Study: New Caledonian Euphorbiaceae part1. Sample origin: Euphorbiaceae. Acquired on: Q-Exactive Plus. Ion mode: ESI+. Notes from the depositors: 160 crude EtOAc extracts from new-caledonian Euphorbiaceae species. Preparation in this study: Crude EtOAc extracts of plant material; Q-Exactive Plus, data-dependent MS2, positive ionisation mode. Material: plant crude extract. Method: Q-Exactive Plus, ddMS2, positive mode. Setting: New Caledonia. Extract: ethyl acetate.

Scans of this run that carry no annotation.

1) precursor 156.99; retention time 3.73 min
(53.940 6)
(69.070 4)
(72.938 5)
(73.938 2)
(74.938 30)
(78.997 9)
(92.948 9)
(97.008 18)
(106.992 51)
(110.072 5)
(113.964 5)
(114.966 3)
(115.964 100)
(116.973 3)
(125.003 62)
(126.955 8)
(129.070 2)
(133.950 4)
(133.975 19)
(142.078 2)
(144.966 4)
(151.960 2)

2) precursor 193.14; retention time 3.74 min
(72.045 4)
(100.076 8)
(119.049 100)
(120.053 15)
(193.142 11)

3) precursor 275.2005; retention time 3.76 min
(55.055 16)
(57.034 8)
(67.055 22)
(69.070 21)
(79.055 19)
(81.070 30)
(83.086 11)
(91.055 34)
(93.070 25)
(95.086 27)
(105.070 61)
(107.086 24)
(109.101 13)
(117.070 10)
(119.086 65)
(121.101 17)
(131.085 20)
(133.101 72)
(135.117 8)
(145.101 25)
(147.117 59)
(149.096 17)
(157.101 9)
(159.117 21)
(161.132 22)
(173.132 10)
(257.190 12)
(275.200 100)

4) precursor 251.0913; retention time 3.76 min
(55.055 5)
(69.034 100)
(71.013 5)
(71.050 8)
(79.055 9)
(81.070 3)
(83.050 41)
(85.029 17)
(93.070 3)
(95.049 3)
(95.086 3)
(105.034 70)
(106.037 4)
(111.044 16)
(123.044 22)
(129.055 8)

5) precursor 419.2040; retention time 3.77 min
(59.062 2)
(65.966 1)
(109.029 1)
(150.063 1)
(152.817 2)
(368.388 2)
(419.203 100)

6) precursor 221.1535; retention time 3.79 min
(55.055 4)
(67.055 20)
(69.070 6)
(79.055 34)
(81.070 17)
(85.065 5)
(91.055 17)
(93.070 100)
(94.073 3)
(95.049 3)
(95.086 10)
(105.070 11)
(107.086 23)
(117.070 8)
(119.086 31)
(121.101 30)
(123.080 3)
(131.085 6)
(133.102 10)
(137.096 5)
(143.085 7)
(147.116 7)
(161.132 23)
(174.985 6)
(175.148 10)
(185.132 18)
(203.143 12)
(221.153 22)

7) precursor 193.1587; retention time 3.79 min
(69.070 6)
(71.050 12)
(79.055 6)
(81.070 15)
(83.086 5)
(91.055 5)
(93.070 22)
(95.086 15)
(105.070 21)
(107.086 68)
(109.065 5)
(109.101 8)
(111.081 21)
(119.049 34)
(119.086 31)
(120.052 6)
(121.101 9)
(123.081 12)
(123.117 8)
(133.101 40)
(135.117 100)
(136.120 7)
(137.096 17)
(147.117 8)
(151.112 4)
(175.148 63)
(176.152 6)
(193.158 67)

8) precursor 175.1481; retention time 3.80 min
(55.055 4)
(57.070 1)
(67.055 2)
(69.070 8)
(79.055 2)
(81.070 16)
(83.086 1)
(91.055 7)
(93.070 6)
(95.086 13)
(105.070 20)
(107.086 7)
(119.086 57)
(120.088 2)
(121.101 2)
(131.086 2)
(133.101 64)
(133.929 2)
(134.104 3)
(147.117 13)
(151.939 2)
(160.125 2)
(173.132 2)
(175.148 100)

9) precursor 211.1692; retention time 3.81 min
(69.070 5)
(71.050 51)
(79.055 5)
(81.070 21)
(83.086 5)
(87.081 3)
(93.070 14)
(95.049 5)
(95.086 25)
(105.070 25)
(107.086 100)
(108.089 4)
(109.101 13)
(119.086 20)
(121.101 5)
(123.080 3)
(123.117 9)
(125.096 12)
(133.101 18)
(135.117 36)
(137.096 5)
(147.117 4)
(151.112 4)
(153.127 5)
(169.076 12)
(175.148 28)
(193.076 22)
(193.159 11)

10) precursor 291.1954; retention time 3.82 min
(55.055 41)
(57.034 51)
(67.055 65)
(79.055 58)
(81.070 91)
(83.049 31)
(91.054 64)
(93.070 83)
(95.086 52)
(105.070 63)
(107.049 30)
(107.086 62)
(109.065 59)
(117.070 44)
(119.086 100)
(121.101 41)
(131.086 60)
(133.101 52)
(135.080 99)
(145.101 54)
(147.080 57)
(147.116 33)
(149.096 37)
(157.101 31)
(161.096 36)
(175.148 91)
(273.185 44)
(291.195 55)

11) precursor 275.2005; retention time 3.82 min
(55.055 20)
(55.935 13)
(67.055 26)
(69.070 25)
(79.055 27)
(81.070 42)
(83.086 15)
(91.055 49)
(93.070 42)
(95.086 26)
(105.070 74)
(107.086 38)
(109.101 18)
(117.070 13)
(119.086 84)
(121.101 22)
(131.085 26)
(133.101 100)
(135.117 29)
(145.101 32)
(147.117 65)
(149.096 16)
(157.101 12)
(159.117 24)
(161.132 26)
(173.133 19)
(208.017 15)
(275.200 88)

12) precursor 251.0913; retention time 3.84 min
(55.055 6)
(64.892 8)
(67.055 3)
(69.034 100)
(70.037 2)
(71.013 3)
(71.049 9)
(79.055 11)
(81.070 9)
(83.050 37)
(85.029 17)
(93.070 3)
(95.049 5)
(95.086 3)
(105.034 66)
(107.086 5)
(109.101 3)
(111.044 19)
(121.101 2)
(123.044 20)
(129.055 8)
(131.085 2)
(133.101 2)

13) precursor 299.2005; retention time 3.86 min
(55.055 6)
(69.070 8)
(81.070 11)
(93.070 4)
(95.086 11)
(97.102 7)
(107.086 4)
(109.102 11)
(121.101 2)
(123.117 51)
(124.120 2)
(135.081 18)
(149.132 2)
(161.096 3)
(163.075 100)
(164.079 3)
(177.091 11)
(187.075 4)
(189.091 20)
(191.107 6)
(201.091 10)
(203.107 54)
(213.127 3)
(215.106 22)
(217.123 7)
(229.122 22)
(243.138 8)
(299.200 10)

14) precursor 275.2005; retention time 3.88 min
(55.055 19)
(67.055 24)
(69.070 21)
(79.055 19)
(81.070 38)
(83.086 12)
(91.055 43)
(93.070 33)
(95.086 26)
(105.070 77)
(107.086 35)
(109.101 16)
(117.070 12)
(119.086 74)
(121.101 24)
(131.086 23)
(133.101 100)
(135.080 8)
(135.117 18)
(145.101 30)
(147.117 70)
(149.096 13)
(159.117 23)
(161.132 25)
(163.111 9)
(173.133 14)
(257.189 9)
(275.200 84)

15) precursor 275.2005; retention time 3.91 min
(55.055 23)
(67.055 30)
(69.070 25)
(79.055 27)
(81.070 43)
(83.086 20)
(91.055 49)
(93.070 39)
(95.086 36)
(105.070 94)
(107.049 14)
(107.086 36)
(109.101 18)
(119.086 82)
(121.101 27)
(131.085 27)
(133.101 100)
(134.105 16)
(135.081 13)
(135.117 17)
(145.101 27)
(147.117 77)
(148.120 13)
(149.096 14)
(159.117 26)
(161.132 20)
(257.190 13)
(275.200 86)

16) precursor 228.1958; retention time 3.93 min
(55.055 23)
(67.055 44)
(69.070 20)
(79.055 4)
(81.070 51)
(83.086 46)
(85.065 8)
(91.055 5)
(93.070 14)
(95.086 100)
(96.089 6)
(97.065 7)
(97.101 21)
(105.070 3)
(107.086 10)
(109.101 72)
(111.081 8)
(119.086 11)
(121.101 5)
(123.080 3)
(123.117 9)
(133.101 15)
(135.117 6)
(137.096 6)
(147.117 10)
(149.133 7)
(175.148 20)
(212.065 33)

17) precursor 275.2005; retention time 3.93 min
(55.055 26)
(67.055 31)
(69.070 26)
(79.055 25)
(81.070 47)
(83.086 16)
(91.055 48)
(93.070 35)
(95.086 37)
(105.070 89)
(107.049 14)
(107.086 32)
(109.101 17)
(117.070 14)
(119.086 85)
(121.101 24)
(131.085 30)
(133.101 100)
(135.117 15)
(145.101 32)
(147.117 75)
(149.096 14)
(159.116 23)
(161.132 24)
(163.112 14)
(173.132 13)
(257.190 12)
(275.200 95)

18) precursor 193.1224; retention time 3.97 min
(55.055 22)
(69.070 2)
(71.050 10)
(79.055 7)
(81.070 7)
(83.050 7)
(91.055 9)
(93.070 22)
(95.086 5)
(99.044 47)
(101.060 3)
(105.070 42)
(106.073 4)
(107.086 11)
(107.960 4)
(119.049 5)
(119.086 31)
(131.086 4)
(133.065 4)
(133.101 100)
(134.105 6)
(135.117 7)
(142.078 4)
(147.117 47)
(157.101 11)
(175.112 19)
(175.148 8)
(193.122 14)

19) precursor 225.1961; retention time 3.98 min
(55.055 3)
(61.040 10)
(83.086 13)
(95.049 3)
(100.112 90)
(101.116 3)
(107.086 2)
(123.117 3)
(137.096 4)
(143.118 20)
(156.976 3)
(179.106 5)
(225.196 100)

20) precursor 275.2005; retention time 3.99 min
(55.055 22)
(67.055 30)
(69.070 24)
(79.055 23)
(81.070 40)
(83.086 15)
(91.055 52)
(93.070 39)
(95.086 32)
(105.070 81)
(107.086 29)
(109.065 12)
(109.101 15)
(117.070 15)
(119.086 82)
(121.101 22)
(131.085 22)
(133.101 100)
(135.080 12)
(135.117 10)
(145.101 29)
(147.117 67)
(149.096 14)
(159.117 24)
(161.132 19)
(173.133 13)
(257.189 14)
(275.200 84)

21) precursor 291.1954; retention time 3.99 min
(67.055 60)
(79.055 57)
(81.070 91)
(91.055 43)
(93.070 85)
(95.086 51)
(101.024 49)
(105.070 50)
(107.086 57)
(109.065 35)
(109.101 34)
(117.070 41)
(119.086 100)
(121.065 34)
(121.101 43)
(131.085 48)
(133.101 56)
(135.080 62)
(135.117 35)
(145.101 53)
(147.080 53)
(149.096 38)
(157.101 37)
(161.096 34)
(175.148 59)
(213.163 30)
(273.185 46)
(291.195 36)

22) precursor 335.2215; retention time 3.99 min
(55.055 11)
(67.055 10)
(69.070 19)
(79.054 10)
(81.070 23)
(91.054 22)
(93.070 24)
(95.049 9)
(95.086 25)
(97.065 8)
(97.101 8)
(105.070 36)
(107.086 21)
(109.065 18)
(109.101 8)
(111.081 9)
(119.086 39)
(121.101 18)
(123.080 20)
(131.086 8)
(133.101 36)
(135.080 19)
(145.101 11)
(147.117 29)
(159.117 10)
(218.124 8)
(275.200 32)
(335.219 100)

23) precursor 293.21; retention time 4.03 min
(55.055 24)
(57.034 24)
(67.055 38)
(69.070 23)
(71.050 32)
(79.055 35)
(81.070 100)
(83.086 19)
(91.055 28)
(93.070 47)
(95.049 22)
(95.086 49)
(99.081 33)
(105.070 31)
(107.086 39)
(109.065 26)
(119.086 40)
(121.101 23)
(123.080 25)
(131.085 22)
(133.101 30)
(135.080 28)
(136.084 19)
(145.101 24)
(147.117 22)
(149.096 20)
(205.159 24)
(275.200 20)

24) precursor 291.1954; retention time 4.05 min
(55.019 20)
(55.055 31)
(57.034 34)
(67.055 33)
(79.055 38)
(81.070 68)
(83.086 21)
(91.055 34)
(93.070 43)
(95.086 26)
(97.101 23)
(105.070 40)
(107.086 43)
(109.065 46)
(117.070 29)
(119.086 66)
(121.065 28)
(121.102 26)
(131.085 43)
(133.101 25)
(135.080 100)
(145.101 51)
(147.080 47)
(149.096 24)
(157.101 21)
(161.096 24)
(273.184 40)
(291.195 34)

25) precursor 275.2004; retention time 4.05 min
(55.055 18)
(67.055 34)
(69.070 22)
(79.055 16)
(81.070 43)
(83.086 16)
(91.055 50)
(93.070 41)
(95.086 37)
(105.070 91)
(107.086 32)
(109.065 11)
(109.101 17)
(117.070 11)
(119.086 88)
(121.101 18)
(131.086 28)
(133.101 100)
(145.101 32)
(147.117 78)
(149.096 13)
(157.101 10)
(159.117 26)
(161.132 23)
(163.111 11)
(173.133 15)
(257.190 14)
(275.200 93)

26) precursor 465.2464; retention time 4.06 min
(293.255 6)
(349.198 63)
(350.199 6)
(377.880 6)
(405.223 52)
(465.244 100)

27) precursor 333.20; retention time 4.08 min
(79.078 2)
(80.024 9)
(81.071 2)
(93.071 2)
(109.066 2)
(147.079 3)
(217.120 17)
(239.263 2)
(257.151 5)
(259.167 9)
(268.850 3)
(301.143 5)
(301.177 100)
(302.182 10)
(333.204 16)

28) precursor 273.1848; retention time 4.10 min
(55.055 23)
(57.034 25)
(67.055 22)
(81.070 25)
(83.086 20)
(91.055 25)
(93.070 21)
(95.086 21)
(105.070 33)
(109.065 30)
(117.070 39)
(119.086 35)
(129.070 20)
(131.086 61)
(133.101 22)
(135.080 19)
(143.086 31)
(145.101 93)
(147.080 31)
(157.101 42)
(159.117 41)
(161.096 31)
(171.117 37)
(203.106 37)
(213.164 60)
(231.174 20)
(255.174 21)
(273.185 100)

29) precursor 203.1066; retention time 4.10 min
(69.034 5)
(81.070 2)
(84.960 10)
(93.070 5)
(95.086 2)
(97.065 4)
(105.070 7)
(107.049 7)
(107.086 2)
(119.085 2)
(123.044 5)
(129.070 4)
(131.085 2)
(133.101 5)
(142.078 3)
(143.085 6)
(145.101 8)
(147.080 5)
(147.117 8)
(157.101 12)
(160.088 8)
(161.096 5)
(174.068 13)
(175.075 9)
(175.112 26)
(185.096 8)
(188.083 17)
(203.107 100)

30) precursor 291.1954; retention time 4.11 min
(55.055 44)
(57.034 59)
(57.070 33)
(67.055 53)
(79.055 60)
(81.070 91)
(83.086 32)
(85.065 38)
(91.055 53)
(93.070 57)
(95.086 48)
(97.101 42)
(105.070 54)
(107.086 64)
(109.065 35)
(117.070 43)
(119.086 100)
(123.080 63)
(131.085 59)
(133.101 30)
(135.080 60)
(137.096 50)
(145.101 63)
(147.080 80)
(149.096 41)
(161.096 34)
(163.111 33)
(273.185 39)
